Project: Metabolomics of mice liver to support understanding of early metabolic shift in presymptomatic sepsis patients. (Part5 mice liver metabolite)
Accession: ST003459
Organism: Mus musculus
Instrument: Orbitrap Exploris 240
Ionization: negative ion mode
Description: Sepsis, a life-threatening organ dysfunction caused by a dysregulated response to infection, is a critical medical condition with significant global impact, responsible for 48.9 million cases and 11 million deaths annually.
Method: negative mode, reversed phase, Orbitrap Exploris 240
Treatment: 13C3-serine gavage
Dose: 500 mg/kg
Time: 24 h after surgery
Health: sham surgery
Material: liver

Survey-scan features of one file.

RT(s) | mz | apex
308 | 322.003 | 8.5e4
308 | 300.042 | 7.5e4
308 | 301.050 | 7.4e4
308 | 354.107 | 7.3e4
308 | 318.131 | 5.3e4
308 | 290.013 | 5.0e4
309 | 361.155 | 7.8e4
309 | 428.216 | 6.1e4
309 | 291.021 | 5.0e4
309 | 278.115 | 1.9e5
309 | 294.110 | 1.6e5
309 | 237.088 | 1.3e5
309 | 393.178 | 7.3e4
309 | 536.113 | 6.8e4
309 | 465.787 | 6.3e4
310 | 344.077 | 1.9e5
310 | 316.152 | 8.0e4
310 | 223.902 | 5.2e4
311 | 330.131 | 7.6e4
311 | 138.056 | 2.4e5
311 | 396.001 | 2.3e5
311 | 385.972 | 2.0e5
311 | 375.944 | 1.8e5
311 | 377.940 | 1.2e5
311 | 485.285 | 8.8e4
311 | 343.199 | 7.5e4
311 | 306.911 | 6.8e4
311 | 316.940 | 6.7e4
311 | 387.969 | 5.9e4
311 | 365.072 | 5.7e4
312 | 383.071 | 1.1e5
313 | 134.865 | 3.1e5
313 | 357.226 | 1.8e5
313 | 386.205 | 1.1e5
313 | 346.162 | 8.4e4
313 | 210.885 | 6.0e4
313 | 373.173 | 5.5e4
313 | 161.850 | 8.8e4
313 | 163.847 | 8.4e4
313 | 258.916 | 7.5e4
313 | 360.071 | 7.2e4
313 | 238.875 | 6.7e4
313 | 129.867 | 6.0e4
313 | 320.129 | 5.0e4
314 | 308.125 | 2.7e5
314 | 205.840 | 2.1e5
314 | 207.837 | 2.0e5
314 | 197.902 | 1.6e5
314 | 219.863 | 8.0e4
314 | 209.834 | 7.5e4
314 | 402.113 | 4.6e4
315 | 332.031 | 3.0e5
315 | 322.003 | 2.6e5
315 | 239.903 | 1.9e5
315 | 311.974 | 1.7e5
315 | 307.856 | 1.3e5
315 | 313.971 | 1.1e5
315 | 293.055 | 8.2e4
315 | 287.034 | 7.9e4
315 | 324.000 | 7.1e4
315 | 179.936 | 6.4e4
315 | 286.026 | 6.0e4
315 | 391.972 | 5.6e4
315 | 402.001 | 5.5e4
315 | 275.880 | 5.4e4
315 | 329.220 | 4.5e4
315 | 821.907 | 3.0e5
315 | 257.078 | 1.5e5
315 | 266.090 | 8.8e4
315 | 494.790 | 6.4e4
315 | 316.151 | 6.2e4
315 | 187.873 | 5.6e4
315 | 453.786 | 5.5e4
315 | 133.907 | 5.5e4
316 | 281.114 | 1.9e5
317 | 346.162 | 9.0e4
317 | 538.165 | 8.0e4
317 | 265.851 | 5.5e4
317 | 460.205 | 2.3e5
317 | 257.914 | 9.1e4
317 | 153.913 | 5.0e4
317 | 201.889 | 4.9e4
318 | 865.424 | 2.3e5
318 | 344.183 | 2.3e5
318 | 357.961 | 1.8e5
318 | 375.969 | 1.3e5
318 | 321.985 | 1.3e5
318 | 396.026 | 1.1e5
318 | 385.997 | 9.9e4
318 | 511.793 | 7.6e4
318 | 331.178 | 6.6e4
318 | 377.965 | 6.4e4
318 | 429.211 | 5.5e4
318 | 163.929 | 5.4e4
319 | 340.005 | 2.8e5
319 | 233.097 | 2.6e5
319 | 531.222 | 1.7e5
319 | 342.002 | 1.6e5
319 | 359.958 | 1.2e5
319 | 352.031 | 1.2e5
319 | 314.057 | 4.7e4
319 | 400.231 | 1.0e5
319 | 341.013 | 1.0e5
319 | 315.065 | 9.3e4
319 | 305.036 | 8.1e4
319 | 343.010 | 6.8e4
320 | 407.933 | 3.1e5
320 | 567.145 | 3.0e5
320 | 382.993 | 3.0e5
320 | 427.991 | 2.7e5
320 | 417.962 | 1.7e5
320 | 372.964 | 1.6e5
320 | 351.056 | 1.3e5
320 | 482.918 | 1.2e5
320 | 354.130 | 9.0e4
320 | 374.961 | 5.0e4
320 | 419.959 | 4.8e4
320 | 443.910 | 4.6e4
321 | 295.094 | 2.7e5
321 | 151.027 | 1.2e5
321 | 277.083 | 1.2e5
321 | 344.077 | 8.0e4
321 | 309.109 | 3.0e5
321 | 292.130 | 2.6e5
321 | 255.900 | 1.5e5
321 | 430.210 | 1.1e5
321 | 275.958 | 1.1e5
321 | 265.929 | 1.0e5
321 | 257.897 | 9.4e4
321 | 202.072 | 7.1e4
321 | 316.151 | 6.4e4
321 | 87.045 | 5.3e4
321 | 220.931 | 4.6e4
322 | 288.145 | 2.3e5
322 | 721.401 | 1.8e5
322 | 145.051 | 1.1e5
323 | 136.910 | 2.7e5
323 | 301.131 | 1.1e5
323 | 182.897 | 9.5e4
323 | 330.167 | 9.0e4
323 | 414.247 | 5.3e4
323 | 380.082 | 4.9e4
323 | 207.919 | 6.8e4
323 | 459.930 | 5.9e4
323 | 312.095 | 5.9e4
323 | 469.959 | 5.2e4
323 | 210.885 | 5.1e4
324 | 292.167 | 2.9e5
324 | 373.221 | 2.6e5
324 | 183.848 | 2.0e5
324 | 378.134 | 1.7e5
324 | 187.861 | 1.7e5
325 | 161.850 | 8.6e4
325 | 219.863 | 7.6e4
325 | 256.955 | 1.3e5
325 | 255.822 | 7.3e4
325 | 387.189 | 6.5e4
325 | 243.890 | 5.1e4
326 | 389.984 | 1.5e5
326 | 144.067 | 1.5e5
326 | 410.042 | 1.2e5
326 | 400.013 | 1.1e5
326 | 231.871 | 9.3e4
326 | 391.982 | 9.0e4
326 | 168.836 | 8.1e4
326 | 199.899 | 5.9e4
326 | 288.989 | 5.8e4
326 | 228.846 | 4.5e4
327 | 227.894 | 3.0e5
327 | 177.957 | 1.3e5
327 | 197.890 | 1.0e5
327 | 153.900 | 9.1e4
327 | 233.097 | 8.9e4
327 | 172.830 | 7.5e4
327 | 443.050 | 7.3e4
327 | 489.221 | 7.3e4
327 | 195.811 | 6.2e4
327 | 332.172 | 6.1e4
327 | 357.962 | 6.0e4
327 | 213.915 | 5.9e4
327 | 430.179 | 5.1e4
327 | 316.801 | 4.8e4
328 | 128.878 | 1.8e5
328 | 211.918 | 1.6e5
328 | 238.858 | 1.3e5
328 | 189.858 | 1.1e5
328 | 248.887 | 1.1e5
328 | 441.053 | 9.8e4
328 | 274.141 | 9.4e4
328 | 451.082 | 8.6e4
328 | 482.790 | 6.0e4
328 | 461.111 | 5.9e4
328 | 180.900 | 3.0e5
328 | 336.859 | 3.0e5
328 | 229.874 | 2.7e5
328 | 170.871 | 2.6e5
328 | 219.845 | 2.3e5
328 | 279.099 | 2.3e5
328 | 155.874 | 2.2e5
328 | 205.840 | 2.0e5
328 | 221.843 | 1.7e5
328 | 157.872 | 1.5e5
328 | 326.830 | 1.4e5
328 | 185.845 | 1.3e5
328 | 167.928 | 1.0e5
328 | 193.877 | 9.8e4
328 | 138.907 | 9.5e4
328 | 209.834 | 8.4e4
328 | 149.887 | 8.2e4
328 | 257.819 | 7.9e4
328 | 240.855 | 7.8e4
328 | 197.808 | 7.6e4
328 | 238.875 | 7.4e4
328 | 92.920 | 6.5e4
328 | 163.929 | 6.5e4
328 | 203.906 | 5.9e4
328 | 187.873 | 5.4e4
328 | 201.889 | 4.9e4
328 | 204.897 | 4.8e4
329 | 137.899 | 2.6e5
329 | 207.837 | 2.3e5
329 | 170.833 | 1.2e5
329 | 163.847 | 9.9e4
329 | 123.902 | 9.0e4
329 | 129.867 | 6.6e4
329 | 148.879 | 5.8e4
329 | 248.904 | 5.7e4
329 | 159.869 | 4.5e4
330 | 286.177 | 1.6e5
330 | 296.987 | 1.3e5
330 | 385.032 | 1.3e5
330 | 386.118 | 1.2e5
330 | 309.013 | 9.8e4
330 | 330.022 | 8.5e4
330 | 431.037 | 8.4e4
330 | 430.210 | 7.8e4
331 | 558.161 | 3.4e5
331 | 435.147 | 3.4e5
331 | 299.992 | 3.2e5
331 | 461.221 | 3.1e5
331 | 400.179 | 2.5e5
331 | 394.162 | 2.0e5
331 | 360.178 | 1.8e5
331 | 513.163 | 1.7e5
331 | 359.055 | 1.7e5
331 | 512.156 | 1.7e5
331 | 321.001 | 1.3e5
331 | 352.101 | 1.3e5
331 | 331.030 | 1.2e5
331 | 463.983 | 1.2e5
331 | 386.039 | 1.2e5
331 | 154.089 | 1.1e5
331 | 376.011 | 1.1e5
331 | 335.043 | 8.5e4
331 | 298.984 | 7.2e4
331 | 316.057 | 6.9e4
331 | 240.109 | 6.5e4
331 | 638.917 | 6.3e4
331 | 325.014 | 6.1e4
331 | 306.028 | 5.6e4
331 | 302.080 | 5.5e4
331 | 301.152 | 5.3e4
331 | 330.167 | 5.2e4
331 | 301.989 | 5.1e4
331 | 199.007 | 4.8e4
331 | 302.136 | 4.6e4
331 | 434.980 | 4.6e4
331 | 405.073 | 4.5e4
332 | 307.016 | 3.1e5
332 | 273.055 | 3.1e5
332 | 304.079 | 3.0e5
332 | 386.006 | 2.8e5
332 | 640.253 | 2.7e5
332 | 489.167 | 2.3e5
332 | 442.173 | 1.9e5
332 | 363.050 | 1.6e5
332 | 326.060 | 1.3e5
332 | 263.026 | 1.2e5
332 | 536.224 | 1.2e5
332 | 171.116 | 1.1e5
332 | 316.038 | 1.0e5
332 | 503.101 | 1.0e5
332 | 310.118 | 9.9e4
332 | 315.049 | 9.6e4
332 | 213.124 | 7.7e4
332 | 338.135 | 5.8e4
332 | 262.018 | 5.7e4
332 | 357.226 | 2.5e5
332 | 375.977 | 2.3e5
332 | 349.868 | 1.0e5
332 | 365.948 | 8.9e4
332 | 388.173 | 8.4e4
332 | 377.973 | 7.2e4
332 | 388.134 | 5.2e4
332 | 399.083 | 5.0e4
332 | 346.162 | 5.0e4
333 | 320.173 | 3.2e5
333 | 426.090 | 1.6e5
333 | 550.111 | 1.5e5
333 | 392.128 | 1.4e5
333 | 332.172 | 1.4e5
333 | 505.079 | 1.2e5
333 | 435.111 | 1.1e5
333 | 504.105 | 1.0e5
333 | 274.141 | 9.4e4
333 | 434.123 | 8.4e4
333 | 666.331 | 6.1e4
333 | 362.139 | 6.0e4
334 | 555.192 | 1.5e5
334 | 371.266 | 1.3e5
334 | 453.170 | 9.0e4
334 | 427.096 | 8.5e4
334 | 316.152 | 6.6e4
334 | 497.063 | 3.3e5
334 | 351.005 | 3.2e5
334 | 408.174 | 3.0e5
334 | 426.073 | 3.0e5
334 | 147.045 | 3.0e5
334 | 661.135 | 2.8e5
334 | 345.178 | 2.6e5
334 | 117.056 | 2.3e5
334 | 318.010 | 2.0e5
334 | 431.076 | 1.8e5
334 | 232.931 | 1.6e5
334 | 188.941 | 1.6e5
334 | 254.976 | 1.6e5
334 | 420.035 | 1.5e5
334 | 472.077 | 1.4e5
334 | 253.968 | 1.3e5
334 | 587.006 | 1.3e5
334 | 584.121 | 1.1e5
334 | 374.049 | 1.0e5
334 | 229.937 | 9.9e4
334 | 575.006 | 9.7e4
334 | 294.030 | 9.0e4
334 | 280.041 | 9.0e4
334 | 326.992 | 8.9e4
334 | 464.045 | 8.2e4
334 | 399.114 | 8.0e4
334 | 308.007 | 7.5e4
334 | 185.947 | 7.5e4
334 | 316.963 | 7.3e4
334 | 157.931 | 7.3e4
334 | 263.996 | 7.1e4
334 | 143.952 | 6.7e4
334 | 301.933 | 6.5e4
334 | 293.939 | 6.4e4
334 | 749.940 | 6.1e4
334 | 175.942 | 6.1e4
334 | 266.012 | 6.0e4
334 | 282.007 | 6.0e4
334 | 203.082 | 5.9e4
334 | 191.020 | 5.0e4
334 | 499.960 | 4.9e4
334 | 465.938 | 4.9e4
335 | 496.055 | 2.5e5
335 | 312.951 | 1.9e5
335 | 302.172 | 1.8e5
335 | 244.130 | 1.6e5
335 | 377.989 | 1.5e5
335 | 322.980 | 1.3e5
335 | 297.939 | 9.3e4
335 | 441.045 | 8.7e4
335 | 421.927 | 8.2e4
335 | 314.948 | 6.5e4
335 | 256.973 | 5.4e4
335 | 297.978 | 4.9e4
336 | 392.035 | 3.4e5
336 | 298.965 | 2.9e5
336 | 382.006 | 2.4e5
336 | 367.961 | 1.6e5
336 | 354.999 | 1.5e5
336 | 455.933 | 1.4e5
336 | 376.981 | 1.4e5
336 | 288.937 | 1.2e5
336 | 361.105 | 1.0e5
336 | 306.999 | 9.7e4
336 | 300.963 | 8.8e4
336 | 384.003 | 8.3e4
336 | 321.972 | 8.2e4
336 | 630.866 | 7.8e4
336 | 532.032 | 7.4e4
336 | 426.930 | 6.5e4
336 | 422.987 | 6.1e4
336 | 324.913 | 5.9e4
336 | 371.977 | 9.6e4
336 | 641.377 | 9.0e4
336 | 290.934 | 5.7e4
336 | 158.908 | 5.2e4
336 | 373.974 | 5.2e4
336 | 366.952 | 5.0e4
336 | 326.911 | 4.7e4
337 | 400.170 | 8.4e4
337 | 357.089 | 5.3e4
338 | 418.090 | 1.8e5
338 | 735.489 | 1.7e5
338 | 474.257 | 1.4e5
338 | 407.230 | 8.2e4
338 | 404.022 | 5.9e4
338 | 366.131 | 2.2e5
